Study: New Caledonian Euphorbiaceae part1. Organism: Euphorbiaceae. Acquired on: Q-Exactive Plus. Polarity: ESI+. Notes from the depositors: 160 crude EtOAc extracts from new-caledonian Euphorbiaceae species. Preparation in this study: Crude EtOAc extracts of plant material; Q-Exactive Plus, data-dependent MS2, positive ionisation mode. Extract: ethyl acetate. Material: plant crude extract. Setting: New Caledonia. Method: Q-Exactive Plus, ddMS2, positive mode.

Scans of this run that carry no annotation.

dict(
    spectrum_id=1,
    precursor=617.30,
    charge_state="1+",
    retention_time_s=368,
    peaks=[(167.037, 224), (170.995, 212), (171.031, 183), (174.990, 471), (181.052, 291), (185.011, 332), (189.006, 999), (195.068, 222), (199.027, 215), (203.021, 288)]
)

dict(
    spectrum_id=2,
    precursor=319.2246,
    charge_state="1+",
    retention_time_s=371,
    peaks=[(78.944, 61), (81.071, 96), (92.965, 59), (120.159, 63), (167.051, 55), (216.030, 56), (319.225, 999)]
)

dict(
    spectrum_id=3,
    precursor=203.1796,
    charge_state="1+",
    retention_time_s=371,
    peaks=[(81.070, 169), (95.086, 504), (105.070, 211), (107.086, 309), (109.102, 372), (119.086, 193), (133.101, 207), (147.117, 430), (161.133, 186), (203.180, 999)]
)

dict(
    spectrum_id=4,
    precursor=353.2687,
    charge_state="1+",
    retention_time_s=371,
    peaks=[(57.034, 180), (57.071, 923), (67.055, 332), (69.071, 157), (71.086, 999), (81.070, 606), (93.070, 150), (95.086, 244), (123.117, 188), (141.127, 273)]
)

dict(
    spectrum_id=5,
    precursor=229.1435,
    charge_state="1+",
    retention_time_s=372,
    peaks=[(57.034, 999), (67.055, 336), (81.070, 396), (93.070, 242), (95.086, 340), (105.070, 244), (107.086, 261), (109.101, 285), (119.086, 188), (147.117, 335)]
)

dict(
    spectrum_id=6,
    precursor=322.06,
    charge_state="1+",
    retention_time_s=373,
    peaks=[(233.037, 30), (278.034, 56), (289.026, 24), (306.029, 243), (307.032, 57), (308.026, 73), (322.056, 999)]
)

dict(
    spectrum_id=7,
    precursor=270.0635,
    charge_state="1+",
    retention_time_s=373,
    peaks=[(116.985, 932), (131.000, 430), (143.000, 252), (158.995, 926), (161.011, 231), (173.011, 459), (174.990, 501), (189.006, 174), (247.047, 999), (265.058, 327)]
)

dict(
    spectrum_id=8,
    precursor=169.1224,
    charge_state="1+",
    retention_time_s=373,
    peaks=[(55.055, 169), (57.071, 176), (67.055, 132), (68.998, 185), (71.013, 819), (81.070, 240), (99.044, 222), (113.060, 363), (127.076, 108), (169.122, 999)]
)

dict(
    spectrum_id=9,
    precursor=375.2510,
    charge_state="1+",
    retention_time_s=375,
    peaks=[(60.020, 6), (71.086, 8), (145.900, 6), (165.054, 8), (179.035, 12), (269.108, 7), (335.190, 58), (353.200, 187), (371.211, 23), (375.251, 999)]
)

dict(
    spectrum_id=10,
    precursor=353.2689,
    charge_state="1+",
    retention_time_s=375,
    peaks=[(57.034, 891), (69.071, 539), (81.070, 923), (83.086, 615), (93.070, 479), (95.086, 999), (109.102, 450), (135.117, 717), (163.112, 480), (181.122, 629)]
)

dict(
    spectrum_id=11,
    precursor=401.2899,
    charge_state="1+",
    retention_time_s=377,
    peaks=[(57.071, 999), (71.086, 866), (81.070, 388), (83.086, 360), (85.102, 559), (95.086, 737), (97.029, 851), (99.044, 198), (109.101, 415), (283.263, 252)]
)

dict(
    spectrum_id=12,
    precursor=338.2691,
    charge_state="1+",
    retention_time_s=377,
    peaks=[(60.045, 108), (67.055, 123), (81.070, 234), (95.086, 237), (140.107, 129), (261.221, 133), (278.248, 289), (296.258, 999), (297.262, 145), (338.269, 111)]
)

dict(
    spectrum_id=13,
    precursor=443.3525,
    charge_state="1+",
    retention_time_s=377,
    peaks=[(81.070, 559), (95.086, 999), (109.101, 797), (121.101, 776), (135.117, 786), (189.164, 733), (191.180, 956), (203.143, 664), (217.160, 554), (407.332, 707)]
)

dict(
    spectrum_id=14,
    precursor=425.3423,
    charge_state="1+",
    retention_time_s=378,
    peaks=[(81.070, 534), (95.086, 999), (107.086, 585), (109.101, 656), (121.101, 887), (135.117, 812), (189.164, 630), (191.179, 784), (203.143, 632), (205.159, 573)]
)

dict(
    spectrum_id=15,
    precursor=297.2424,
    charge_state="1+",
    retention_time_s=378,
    peaks=[(57.034, 91), (57.071, 149), (67.055, 143), (71.086, 197), (81.070, 217), (95.086, 279), (109.101, 144), (169.159, 205), (183.138, 999), (251.237, 87)]
)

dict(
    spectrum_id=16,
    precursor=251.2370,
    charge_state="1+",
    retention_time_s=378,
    peaks=[(57.034, 411), (57.071, 355), (67.055, 386), (69.071, 280), (71.086, 325), (81.070, 603), (95.086, 999), (109.101, 489), (121.101, 174), (169.159, 579)]
)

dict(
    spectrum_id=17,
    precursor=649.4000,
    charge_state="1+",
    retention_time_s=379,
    peaks=[(167.036, 98), (170.995, 167), (174.990, 399), (187.026, 99), (189.006, 999), (201.042, 129), (213.042, 244), (215.058, 92), (353.161, 111), (371.173, 283)]
)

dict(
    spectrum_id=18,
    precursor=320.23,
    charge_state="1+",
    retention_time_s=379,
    peaks=[(57.071, 135), (81.071, 106), (109.101, 102), (204.181, 137), (278.034, 164), (286.082, 150), (287.353, 112), (306.031, 110), (320.227, 999)]
)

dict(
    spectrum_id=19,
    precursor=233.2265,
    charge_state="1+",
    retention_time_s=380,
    peaks=[(67.055, 520), (79.055, 209), (81.070, 635), (93.070, 386), (95.086, 572), (107.086, 300), (121.101, 999), (135.117, 740), (149.133, 269), (233.226, 302)]
)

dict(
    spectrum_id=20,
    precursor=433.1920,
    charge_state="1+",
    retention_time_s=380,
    peaks=[(237.058, 96), (240.045, 79), (266.059, 64), (267.068, 999), (268.072, 184), (291.104, 58), (299.058, 724), (300.060, 108), (305.120, 67), (410.175, 132)]
)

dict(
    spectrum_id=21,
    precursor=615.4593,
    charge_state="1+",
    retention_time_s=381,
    peaks=[(64.908, 129), (95.086, 58), (114.092, 30), (227.200, 152), (319.224, 804), (320.227, 111), (337.222, 999), (338.224, 186), (355.233, 523), (356.236, 108)]
)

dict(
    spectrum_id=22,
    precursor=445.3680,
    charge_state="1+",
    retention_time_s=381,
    peaks=[(69.070, 923), (81.070, 999), (83.086, 523), (95.086, 714), (107.086, 647), (109.101, 832), (175.112, 651), (191.107, 765), (269.190, 559), (287.201, 547)]
)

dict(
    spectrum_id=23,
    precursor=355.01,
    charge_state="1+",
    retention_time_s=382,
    peaks=[(81.070, 7), (266.999, 7), (291.041, 6), (305.021, 6), (311.995, 44), (320.044, 20), (339.990, 103), (340.993, 11), (355.014, 999)]
)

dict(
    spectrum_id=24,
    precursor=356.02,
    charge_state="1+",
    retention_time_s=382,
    peaks=[(63.932, 50), (302.034, 29), (311.995, 136), (313.000, 30), (313.992, 93), (320.044, 97), (339.990, 253), (340.993, 86), (341.987, 237), (356.017, 999)]
)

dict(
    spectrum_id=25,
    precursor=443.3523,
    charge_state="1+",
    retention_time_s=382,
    peaks=[(95.086, 373), (109.101, 403), (135.117, 360), (147.117, 271), (189.164, 370), (203.143, 486), (203.179, 428), (207.174, 326), (407.331, 319), (443.352, 999)]
)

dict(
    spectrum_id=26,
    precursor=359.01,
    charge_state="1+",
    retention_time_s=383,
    peaks=[(63.886, 20), (63.890, 11), (314.997, 20), (315.989, 45), (322.042, 19), (326.982, 8), (342.991, 48), (343.984, 105), (344.988, 8), (359.008, 999)]
)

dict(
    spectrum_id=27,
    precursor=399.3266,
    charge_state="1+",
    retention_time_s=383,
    peaks=[(81.070, 450), (95.086, 999), (107.086, 388), (109.101, 514), (121.101, 487), (133.101, 278), (135.117, 600), (147.117, 347), (149.133, 399), (191.179, 556)]
)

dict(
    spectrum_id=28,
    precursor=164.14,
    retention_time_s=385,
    peaks=[(72.938, 143), (81.070, 16), (90.948, 57), (95.086, 14), (100.025, 14), (107.086, 22), (113.964, 536), (121.101, 15), (131.974, 156), (164.143, 999)]
)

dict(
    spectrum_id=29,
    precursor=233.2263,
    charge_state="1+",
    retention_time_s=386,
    peaks=[(67.055, 578), (79.055, 228), (81.070, 615), (93.070, 384), (95.086, 600), (107.086, 295), (121.101, 999), (135.117, 830), (149.132, 229), (233.226, 240)]
)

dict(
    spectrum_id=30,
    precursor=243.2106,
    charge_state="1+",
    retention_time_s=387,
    peaks=[(121.101, 145), (131.085, 255), (133.101, 147), (145.101, 270), (147.117, 198), (159.117, 282), (161.132, 209), (173.132, 280), (187.148, 212), (243.211, 999)]
)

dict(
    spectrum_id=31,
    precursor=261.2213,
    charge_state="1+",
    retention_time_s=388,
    peaks=[(67.055, 776), (81.070, 960), (93.070, 658), (95.086, 999), (107.086, 489), (109.101, 672), (121.101, 700), (135.117, 630), (243.211, 740), (261.221, 756)]
)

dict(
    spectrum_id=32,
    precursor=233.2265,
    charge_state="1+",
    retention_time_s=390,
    peaks=[(67.055, 587), (79.055, 228), (81.070, 655), (93.070, 370), (95.086, 578), (107.086, 300), (121.101, 999), (135.117, 826), (149.132, 248), (233.226, 226)]
)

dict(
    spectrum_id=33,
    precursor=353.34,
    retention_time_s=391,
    peaks=[(57.034, 283), (57.071, 464), (67.055, 464), (69.070, 551), (71.086, 450), (81.070, 851), (83.086, 522), (95.086, 999), (97.102, 351), (109.101, 470)]
)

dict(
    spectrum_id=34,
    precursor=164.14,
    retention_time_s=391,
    peaks=[(72.938, 143), (81.070, 21), (90.948, 62), (93.070, 20), (107.086, 26), (113.964, 570), (121.101, 25), (131.974, 168), (140.984, 20), (164.143, 999)]
)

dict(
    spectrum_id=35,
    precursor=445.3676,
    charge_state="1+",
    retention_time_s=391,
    peaks=[(85.065, 650), (95.086, 999), (107.086, 632), (109.101, 712), (121.101, 583), (135.117, 588), (161.133, 682), (189.164, 904), (203.179, 694), (207.174, 881)]
)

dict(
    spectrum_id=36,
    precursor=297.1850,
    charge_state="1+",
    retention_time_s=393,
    peaks=[(69.070, 474), (81.070, 631), (93.070, 485), (95.086, 999), (121.101, 411), (157.101, 510), (181.101, 696), (185.096, 432), (195.117, 624), (297.185, 487)]
)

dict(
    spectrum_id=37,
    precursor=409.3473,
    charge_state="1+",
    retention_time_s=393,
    peaks=[(85.065, 885), (95.086, 999), (107.086, 526), (109.101, 671), (121.101, 697), (135.117, 689), (161.132, 651), (187.148, 597), (191.179, 636), (201.164, 562)]
)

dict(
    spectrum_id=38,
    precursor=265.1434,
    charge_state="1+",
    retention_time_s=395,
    peaks=[(69.070, 198), (137.060, 301), (163.075, 545), (177.055, 203), (177.091, 412), (191.070, 999), (219.138, 290), (229.122, 191), (247.133, 794), (265.143, 189)]
)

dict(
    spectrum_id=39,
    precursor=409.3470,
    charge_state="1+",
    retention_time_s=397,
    peaks=[(81.070, 714), (85.065, 689), (95.086, 999), (107.086, 567), (109.101, 746), (121.101, 593), (133.101, 540), (135.117, 606), (161.133, 705), (191.179, 605)]
)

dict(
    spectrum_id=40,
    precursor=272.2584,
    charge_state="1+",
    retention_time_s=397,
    peaks=[(55.055, 425), (57.071, 574), (69.071, 975), (71.086, 354), (81.070, 240), (83.086, 999), (95.086, 205), (97.102, 741), (100.076, 202), (111.117, 221)]
)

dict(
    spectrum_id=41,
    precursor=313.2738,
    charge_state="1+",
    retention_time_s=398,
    peaks=[(57.034, 286), (57.071, 999), (67.055, 138), (69.071, 169), (71.086, 678), (81.070, 204), (83.086, 206), (85.102, 453), (95.086, 342), (109.102, 160)]
)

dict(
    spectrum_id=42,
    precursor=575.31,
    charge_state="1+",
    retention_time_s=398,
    peaks=[(137.060, 36), (163.075, 57), (175.075, 38), (193.050, 27), (217.122, 87), (235.133, 200), (236.136, 41), (245.117, 36), (263.128, 999), (264.131, 246)]
)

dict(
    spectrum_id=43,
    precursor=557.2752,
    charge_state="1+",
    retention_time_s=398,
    peaks=[(89.060, 80), (137.060, 41), (163.076, 91), (175.076, 57), (177.091, 34), (217.122, 107), (235.133, 241), (263.128, 999), (264.132, 99)]
)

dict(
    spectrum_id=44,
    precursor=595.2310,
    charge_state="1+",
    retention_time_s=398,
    peaks=[(152.136, 117), (319.085, 195), (333.111, 757), (337.098, 999), (355.108, 172)]
)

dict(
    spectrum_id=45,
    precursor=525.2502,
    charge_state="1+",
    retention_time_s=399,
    peaks=[(137.060, 44), (163.076, 63), (175.076, 52), (217.123, 83), (235.133, 140), (263.129, 999), (264.131, 107)]
)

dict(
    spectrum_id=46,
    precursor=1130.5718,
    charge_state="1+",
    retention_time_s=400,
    peaks=[(163.076, 25), (217.123, 38), (235.134, 114), (245.118, 20), (263.129, 999), (264.132, 191)]
)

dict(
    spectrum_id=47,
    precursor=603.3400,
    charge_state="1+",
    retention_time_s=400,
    peaks=[(137.060, 37), (163.075, 54), (175.075, 32), (193.050, 34), (217.122, 90), (235.133, 211), (236.136, 42), (245.118, 56), (263.128, 999), (264.131, 220)]
)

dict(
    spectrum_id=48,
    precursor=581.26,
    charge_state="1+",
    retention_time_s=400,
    peaks=[(285.110, 25), (317.136, 886), (318.140, 999), (319.142, 214), (337.058, 38), (355.068, 40)]
)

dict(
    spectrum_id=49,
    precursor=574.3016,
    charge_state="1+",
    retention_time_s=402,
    peaks=[(137.060, 37), (163.075, 64), (175.076, 35), (193.049, 21), (217.122, 70), (235.133, 210), (236.136, 40), (245.118, 33), (263.128, 999), (264.131, 238)]
)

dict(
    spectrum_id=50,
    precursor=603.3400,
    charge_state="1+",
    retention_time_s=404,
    peaks=[(137.060, 41), (163.075, 59), (175.075, 33), (193.049, 27), (217.122, 90), (235.133, 191), (236.136, 37), (245.117, 44), (263.128, 999), (264.131, 234)]
)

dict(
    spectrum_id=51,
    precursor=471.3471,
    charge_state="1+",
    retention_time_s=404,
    peaks=[(81.070, 471), (95.086, 776), (107.086, 636), (109.101, 977), (121.101, 622), (135.117, 476), (165.091, 823), (183.101, 999), (215.143, 419), (439.322, 387)]
)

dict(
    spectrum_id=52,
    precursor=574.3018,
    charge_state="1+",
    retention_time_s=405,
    peaks=[(137.060, 25), (163.076, 52), (175.075, 20), (179.070, 20), (193.050, 30), (217.122, 83), (235.133, 195), (245.117, 40), (263.128, 999), (264.131, 110)]
)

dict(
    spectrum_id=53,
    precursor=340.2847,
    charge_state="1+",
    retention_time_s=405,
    peaks=[(60.045, 396), (69.070, 210), (81.070, 150), (83.086, 210), (95.086, 147), (97.102, 160), (142.159, 181), (280.263, 441), (298.274, 999), (299.277, 136)]
)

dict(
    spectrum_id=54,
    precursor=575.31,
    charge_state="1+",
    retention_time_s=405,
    peaks=[(137.060, 40), (163.075, 63), (175.075, 31), (193.049, 26), (217.122, 90), (235.133, 211), (236.136, 49), (245.116, 38), (263.128, 999), (264.131, 253)]
)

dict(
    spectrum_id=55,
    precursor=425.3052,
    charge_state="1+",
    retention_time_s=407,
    peaks=[(57.071, 220), (69.071, 999), (81.070, 270), (83.086, 424), (95.086, 390), (107.086, 224), (109.101, 242), (121.101, 178), (135.117, 157), (199.112, 188)]
)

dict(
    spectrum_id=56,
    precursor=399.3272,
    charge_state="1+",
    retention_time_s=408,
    peaks=[(81.070, 481), (95.086, 999), (107.086, 388), (109.101, 507), (121.101, 492), (133.101, 274), (135.117, 606), (147.117, 337), (149.132, 428), (191.179, 630)]
)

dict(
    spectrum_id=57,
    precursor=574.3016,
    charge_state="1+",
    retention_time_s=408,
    peaks=[(63.973, 140), (95.086, 35), (137.060, 21), (163.075, 51), (217.122, 55), (235.133, 227), (263.127, 999), (264.132, 103), (279.121, 20), (455.331, 46)]
)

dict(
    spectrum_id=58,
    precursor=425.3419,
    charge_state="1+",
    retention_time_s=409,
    peaks=[(69.071, 821), (85.065, 536), (89.060, 673), (95.086, 999), (107.086, 633), (109.102, 726), (121.101, 688), (145.101, 557), (161.132, 620), (201.164, 960)]
)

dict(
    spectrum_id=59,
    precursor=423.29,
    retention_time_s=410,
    peaks=[(57.071, 195), (69.071, 999), (81.070, 154), (83.086, 342), (89.060, 131), (95.086, 166), (107.086, 134), (109.101, 156), (135.117, 117), (405.279, 110)]
)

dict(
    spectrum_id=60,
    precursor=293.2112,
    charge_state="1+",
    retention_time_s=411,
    peaks=[(67.055, 391), (81.070, 609), (83.086, 335), (93.070, 323), (95.050, 999), (95.086, 535), (109.101, 336), (151.112, 865), (163.112, 377), (293.211, 618)]
)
